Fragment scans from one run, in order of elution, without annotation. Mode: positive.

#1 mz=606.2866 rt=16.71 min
mz	Int.
606.2835	100.0
493.2036	27.3
459.2161	14.0
396.1529	8.2
362.1653	4.5
350.1451	2.3
382.1724	2.1
235.1046	1.4
458.2269	1.3
344.1599	1.2
604.3298	1.2
249.0839	1.1
231.0726	1.0
265.1166	1.0

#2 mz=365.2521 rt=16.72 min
mz	Int.
319.1482	100.0
155.1006	43.2
293.2189	36.5
275.1907	26.5
227.1342	24.1
93.0695	20.6
131.0843	18.3
109.0322	16.7
157.0987	6.7

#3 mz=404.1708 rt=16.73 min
mz	Int.
263.0898	100.0
219.1040	24.6
173.0583	23.1
187.0808	20.2
187.0736	18.9
159.0793	18.6
129.0724	12.6
146.1039	8.9
144.0674	8.9
120.0789	8.1
204.0630	7.9
169.0708	7.2
131.0795	6.3
115.0533	5.9
117.0715	4.0
105.0717	3.8
296.0932	3.2

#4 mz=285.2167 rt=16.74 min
mz	Int.
186.1454	100.0
144.1003	51.5
186.1568	35.5
128.0578	20.8
70.0669	20.5
79.0570	10.9
131.0826	10.5
72.0831	10.4
116.0689	9.9
155.1211	7.6

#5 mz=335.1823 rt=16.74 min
mz	Int.
335.1813	100.0
120.0775	30.7
317.1667	28.9
129.0715	23.5
299.2181	20.4
145.1059	14.2
169.0991	7.7
165.0659	7.6
135.0769	6.9
105.0340	6.1
281.1621	4.9
271.0764	4.9
239.1688	4.6
234.1171	4.5
131.0907	3.4
105.0680	3.0

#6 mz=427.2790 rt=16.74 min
mz	Int.
235.1479	100.0
373.2357	61.7
285.1527	60.9
373.2572	53.6
356.2231	52.4
409.2663	50.5
391.2483	46.7
391.2719	41.2
72.0813	38.6
187.0791	26.6
218.1129	20.5
151.1134	20.5
189.0557	15.3
164.0719	14.2
147.0871	10.1
137.0630	9.7
218.1280	8.2
91.0576	5.3

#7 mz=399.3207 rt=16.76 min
mz	Int.
328.2586	100.0
381.3096	92.4
345.2782	76.9
257.1808	50.6
346.2707	44.0
72.0835	36.6
223.1738	29.4
225.1431	23.7
399.3254	23.6
181.0463	21.2
181.0805	21.2
157.0903	17.3
241.1974	12.2
363.2917	11.3
145.1127	9.5
117.0745	8.5
86.0999	7.3
318.1783	7.0
225.0594	5.9
167.0691	5.1
84.0478	3.6

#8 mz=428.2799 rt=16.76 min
mz	Int.
186.0874	100.0
86.0953	22.7

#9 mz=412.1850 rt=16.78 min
mz	Int.
412.1790	100.0
124.1106	7.3
265.1169	5.4
134.0971	2.5

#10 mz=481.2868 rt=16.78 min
mz	Int.
279.1286	100.0
211.1370	86.9
70.0659	50.1
393.1414	39.5
281.1079	33.5

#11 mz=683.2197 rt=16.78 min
mz	Int.
683.2227	100.0
546.1584	32.5
637.2366	26.3
665.1925	17.9
458.1462	14.9
442.1397	14.6
349.1183	13.0
553.1608	12.3
665.2543	9.0
510.1178	7.9
147.0992	6.3
623.2017	4.3
546.1927	4.1

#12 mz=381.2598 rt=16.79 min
mz	Int.
381.2549	100.0
234.1477	36.1
277.0906	8.3
363.2400	7.1
251.0493	3.9
318.1631	2.2
214.1268	1.8

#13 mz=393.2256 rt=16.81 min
mz	Int.
393.2290	100.0
269.1881	51.3
241.2007	10.0
149.0258	7.9
82.9625	7.8
77.0396	7.6
120.0764	7.1
113.1356	6.9
238.1311	3.3
235.1396	3.3
218.1228	3.2
151.0223	2.6
145.1032	2.6

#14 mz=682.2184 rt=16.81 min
mz	Int.
682.2193	100.0
652.2062	26.7
664.2846	13.5
457.1452	11.2
664.3301	9.0
463.1650	7.5
457.1286	3.7

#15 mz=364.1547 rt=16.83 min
mz	Int.
346.1406	100.0
293.2204	32.6
91.0544	24.2
198.0843	23.8
198.0958	22.1
103.0522	19.3
323.1300	19.0
79.0534	16.9
364.1581	16.1
153.0903	10.5
171.1041	8.3
135.0775	7.4
55.0564	6.3
171.1236	5.5
279.1301	5.3
67.0583	5.2
139.1084	5.0
105.0670	4.3

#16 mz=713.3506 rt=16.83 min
mz	Int.
263.1371	100.0
713.3528	65.0
338.1302	60.9
451.2124	44.4
209.0981	18.9
423.2163	17.9
70.0690	16.1
181.1002	14.1
667.2993	13.5
423.1912	12.5
263.1673	8.5
548.2836	8.2
423.2396	3.6

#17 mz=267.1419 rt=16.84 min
mz	Int.
72.0844	100.0
73.0862	95.5
103.0524	38.6
104.0601	34.4
55.0563	34.4
77.0403	29.6
221.1325	18.8
79.0557	15.0
135.0827	14.7
56.0610	9.5
121.0644	9.3
91.0550	8.1
221.1413	6.3
122.0704	4.7
121.1056	4.6
119.0889	4.6
106.0699	4.3
105.0318	4.3
53.0455	3.1

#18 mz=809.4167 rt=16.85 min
mz	Int.
694.3627	100.0
337.1501	92.3
450.2334	60.5
694.3339	53.1
360.2042	35.9
360.1685	24.8
245.1235	16.7
217.1284	7.9
422.2213	7.3
666.3502	6.1
450.2042	5.0
422.2403	4.9
422.2606	4.9
547.2874	4.2

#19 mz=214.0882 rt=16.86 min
mz	Int.
196.1155	100.0
196.1062	30.3
127.0564	30.1
167.0685	19.4
69.0695	11.1
84.9589	10.7
90.9009	9.5
77.0378	8.8
154.0683	8.3
105.0730	6.8
103.0561	6.8
67.0576	5.5
151.0518	4.1
140.0599	3.9
131.9290	3.8

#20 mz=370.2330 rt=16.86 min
mz	Int.
146.1151	100.0
197.1319	59.1
72.0826	51.8
183.1479	48.2
86.0981	34.5
84.0461	34.3
129.0660	30.7
70.0641	25.5
55.0585	22.7
244.0895	15.9
197.1210	14.3
132.0831	11.7
69.0721	11.3
109.0970	10.7
183.1370	9.2
70.0759	5.7

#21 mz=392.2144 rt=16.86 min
mz	Int.
149.0244	100.0
150.0263	52.4
86.0977	29.3
279.1510	15.1
171.1073	11.8
374.1076	8.7
374.2359	8.7
364.1946	8.6
199.1846	6.4
137.0573	5.3
71.0861	3.8
242.1113	3.5
217.0986	3.3

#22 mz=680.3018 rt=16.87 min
mz	Int.
323.1167	100.0
212.0854	58.0
436.1969	51.5
295.1170	49.9
436.2179	24.2
195.0498	23.3
436.1766	18.2
167.0573	11.3
195.0649	9.1
213.1266	6.4
218.1031	4.3
662.3547	3.7

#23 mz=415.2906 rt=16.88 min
mz	Int.
397.3120	100.0
245.1832	78.6
379.2157	39.1
222.1189	29.9
228.1616	22.7
239.1777	15.5
146.0637	12.1
91.0529	9.6

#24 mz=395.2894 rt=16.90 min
mz	Int.
395.2898	100.0
342.2479	71.6
359.2674	69.7
377.2674	67.6
201.0897	49.4
342.2314	42.9
225.1631	34.8
215.1101	34.1
271.1642	31.9
175.0760	30.7
243.1698	30.2
204.1487	22.1
360.2636	22.0
173.0938	20.4
161.0617	19.6
95.0889	18.9
253.1631	18.5
377.2970	15.0
147.0747	14.1
131.0843	13.3
290.2157	13.2
86.0979	10.8
149.1353	9.4
141.0714	9.2
115.0827	8.3
271.1812	6.4
67.0611	6.3
159.0825	4.9
149.0983	4.7
117.0723	4.2

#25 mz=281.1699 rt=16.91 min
mz	Int.
150.0287	100.0
151.0266	76.7
248.9870	60.6
205.0177	41.2
81.0681	38.9
84.9592	35.4
149.0186	35.2
149.0237	35.2
81.0380	34.6
77.0397	33.7
266.9921	31.4
121.0256	21.1
248.9749	15.2
95.0620	9.4

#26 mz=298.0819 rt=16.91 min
mz	Int.
266.0267	100.0
282.0496	87.4
248.9843	17.6
249.9773	11.7
208.0355	5.4
191.9937	5.1

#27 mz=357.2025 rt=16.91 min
mz	Int.
342.1340	100.0
115.0367	87.0
304.1723	75.5
178.0755	72.2
135.0748	56.5
165.0533	55.6
267.0071	53.0
81.0702	43.8
91.0509	41.3
297.1360	18.6
159.1109	13.6
119.0873	11.8

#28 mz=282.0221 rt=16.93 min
mz	Int.
98.9712	100.0
122.9975	55.8
58.0648	19.2

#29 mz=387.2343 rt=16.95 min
mz	Int.
387.2383	100.0
341.1611	24.2
175.0321	17.3
217.0831	9.7
341.1311	6.1
217.1382	4.8

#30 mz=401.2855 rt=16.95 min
mz	Int.
401.2848	100.0
217.0789	34.6
383.2166	15.3
373.1282	15.1
211.1380	11.4
315.0935	7.0
271.1056	6.4
72.0837	5.0
227.0370	2.9

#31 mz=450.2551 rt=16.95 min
mz	Int.
450.2503	100.0
291.1288	37.2
412.9571	29.6
432.2824	22.7
231.1028	22.1
432.3264	7.6
334.1632	6.7
166.0892	4.7

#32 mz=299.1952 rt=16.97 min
mz	Int.
250.9908	100.0
283.0430	59.7
283.0561	53.1
70.0658	51.2
144.1011	40.3
190.9939	16.4
281.0594	13.2
227.0636	11.9
193.9827	11.0
86.1058	11.0
69.0698	4.9

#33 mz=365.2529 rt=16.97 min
mz	Int.
293.2190	100.0
69.0718	84.9
156.1052	73.0
79.0557	64.9
67.0576	59.8
137.1011	51.3
245.0285	45.7
196.1301	20.4
77.0403	12.8

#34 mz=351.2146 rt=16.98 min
mz	Int.
305.2073	100.0
183.1106	31.0
169.0992	29.8
150.0216	21.0
109.0984	17.9
215.1370	16.8
67.0544	14.1
103.0503	11.6
269.1932	9.4

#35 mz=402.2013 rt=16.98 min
mz	Int.
144.1008	100.0
70.0671	34.1
120.0797	28.5
231.1110	25.2
186.0881	14.9
315.0798	4.6
103.0532	4.4

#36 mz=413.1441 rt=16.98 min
mz	Int.
281.1281	100.0
377.2656	86.9
245.1042	70.0
243.0873	69.8
59.0524	45.8
267.0930	36.5
244.0979	34.9
151.0432	18.3
110.0705	15.6

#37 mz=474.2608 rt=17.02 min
mz	Int.
171.1492	100.0
375.2036	55.2
474.2611	34.9
199.1398	30.2
72.0842	24.2
410.1586	21.6
55.0557	5.3

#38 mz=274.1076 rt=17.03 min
mz	Int.
201.0466	100.0
201.0386	49.7
139.0664	41.7
228.1092	24.3
173.0402	16.9
133.0135	14.8
127.0483	14.5
157.0635	12.1
246.1035	10.1
94.0665	9.4
93.0602	9.3
147.0369	7.8
144.0591	7.7
95.0106	6.3
129.0776	5.5
228.0970	4.9

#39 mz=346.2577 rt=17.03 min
mz	Int.
60.0481	100.0
346.2573	46.6
155.0985	41.6
196.1352	23.4
99.0792	18.7
97.1019	16.5
142.1219	14.9
194.1500	11.6
67.0624	6.8
229.1025	6.3
139.1114	4.9

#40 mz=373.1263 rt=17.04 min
mz	Int.
268.9978	100.0
357.0682	71.2
252.9668	70.2
175.0729	52.8
219.0684	47.4
73.0475	47.1
266.9999	45.3
137.0602	42.6
239.0615	36.0
160.0535	35.1
271.0856	32.9
250.9830	31.6
283.0492	29.8
268.0034	25.4
250.9648	19.3
173.1098	17.5
252.9809	15.9
265.0198	14.4
74.0544	13.4
337.2327	12.2
187.0764	12.1
267.0304	10.9
143.0483	10.6
253.9572	10.6
223.0677	9.9
75.0456	9.6
205.0119	9.5
173.0541	8.8
253.1336	7.1
93.0734	6.4
196.0503	6.2
165.0607	5.7
154.0807	5.5
135.0115	5.2
187.0376	4.5
357.0435	4.2

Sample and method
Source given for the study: vinegar
Mass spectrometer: Agilent 5977B,  TripleTOF5600
Material: commercial vinegar
Project: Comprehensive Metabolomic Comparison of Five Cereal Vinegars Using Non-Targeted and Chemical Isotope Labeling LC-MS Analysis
